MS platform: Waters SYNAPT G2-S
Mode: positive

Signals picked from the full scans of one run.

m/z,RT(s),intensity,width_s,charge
487.189,861,4.2e3,22,-
567.297,861,3.2e3,20,-
467.246,861,3.2e3,19,-
366.370,861,3.2e3,7,-
591.434,861,2.2e3,16,-
741.513,861,2.1e3,6,-
112.086,861,2.1e3,25,-
787.584,861,1.7e3,16,-
723.482,861,1.7e3,16,-
673.496,861,1.6e3,31,-
421.265,861,1.5e3,12,-
178.121,861,1.4e3,10,-
149.022,861,1.4e3,14,-
745.587,861,1.3e3,8,-
705.539,861,1.3e3,13,-
603.523,861,1.1e3,15,-
705.496,862,4.3e3,16,-
507.253,862,3.2e3,23,-
748.518,862,3.0e3,25,1
395.191,862,2.7e3,19,-
521.308,862,2.4e3,10,-
665.003,862,1.8e3,15,-
779.494,862,1.8e3,9,-
505.294,862,1.6e3,48,-
864.506,862,1.5e3,6,-
638.400,862,1.5e3,8,-
721.485,862,1.4e3,7,-
661.404,862,1.3e3,10,-
707.383,862,1.1e3,8,-
615.051,863,3.2e3,12,-
745.547,863,3.1e3,16,-
283.261,863,2.7e3,24,-
677.434,863,2.3e3,24,-
366.367,863,2.2e3,8,-
675.518,863,2.1e3,8,-
679.445,863,2.1e3,34,-
715.482,863,1.9e3,23,-
483.333,863,1.9e3,10,-
808.514,863,1.8e3,7,-
219.173,863,1.7e3,8,-
705.460,863,1.6e3,7,-
734.529,863,1.5e3,9,-
657.466,863,1.5e3,7,-
763.502,863,1.4e3,14,-
853.548,863,1.3e3,6,-
179.128,863,1.2e3,9,-
623.494,863,1.0e3,7,-
822.473,864,5.6e3,6,1
465.232,864,4.8e3,21,-
661.492,864,4.4e3,36,-
463.196,864,3.1e3,6,-
745.533,864,2.7e3,14,1
411.183,864,2.7e3,7,-
395.211,864,2.5e3,7,-
343.197,864,2.4e3,5,-
127.072,864,2.4e3,14,-
859.361,864,2.2e3,21,-
747.545,864,2.1e3,16,-
537.287,864,2.1e3,25,-
822.522,864,1.7e3,9,-
799.521,864,1.5e3,4,-
830.544,864,1.5e3,5,-
719.417,864,1.4e3,7,-
753.418,864,1.2e3,12,-
673.275,865,3.5e3,21,-
359.171,865,3.4e3,5,-
415.338,865,3.0e3,4,-
868.517,865,2.5e3,8,-
570.379,865,2.5e3,14,-
623.360,865,2.3e3,11,-
831.568,865,2.2e3,7,-
497.304,865,2.2e3,5,-
661.505,865,2.2e3,24,-
844.516,865,1.8e3,11,-
647.470,865,1.6e3,6,-
720.515,865,1.4e3,8,-
724.418,865,1.4e3,8,-
389.091,865,1.2e3,9,-
645.483,866,4.1e3,13,-
732.518,866,2.8e3,7,-
733.524,866,2.8e3,9,-
593.344,866,2.7e3,19,-
733.460,866,2.2e3,4,-
629.502,866,2.2e3,14,-
820.512,866,2.2e3,24,-
103.955,866,2.2e3,20,-
766.474,866,2.0e3,5,-
703.398,866,1.9e3,4,-
849.491,866,1.9e3,7,-
757.556,866,1.7e3,9,-
729.495,866,1.5e3,9,-
609.365,866,1.2e3,11,-
705.582,867,5.5e3,13,-
794.498,867,4.4e3,9,-
571.421,867,3.5e3,6,2
481.289,867,2.4e3,19,-
782.546,867,2.3e3,6,-
675.498,867,2.3e3,9,-
171.099,867,1.9e3,24,-
741.516,867,1.8e3,4,-
132.076,867,1.7e3,20,-
577.373,867,1.6e3,10,-
609.342,867,1.5e3,19,-
242.924,867,1.4e3,8,-
110.071,868,2.5e3,27,-
705.521,868,1.9e3,7,-
762.494,868,1.2e3,7,-
707.435,869,4.8e3,24,1
156.042,870,3.5e3,8,-
124.964,888,4.2e3,3,-
115.962,888,3.9e3,3,-
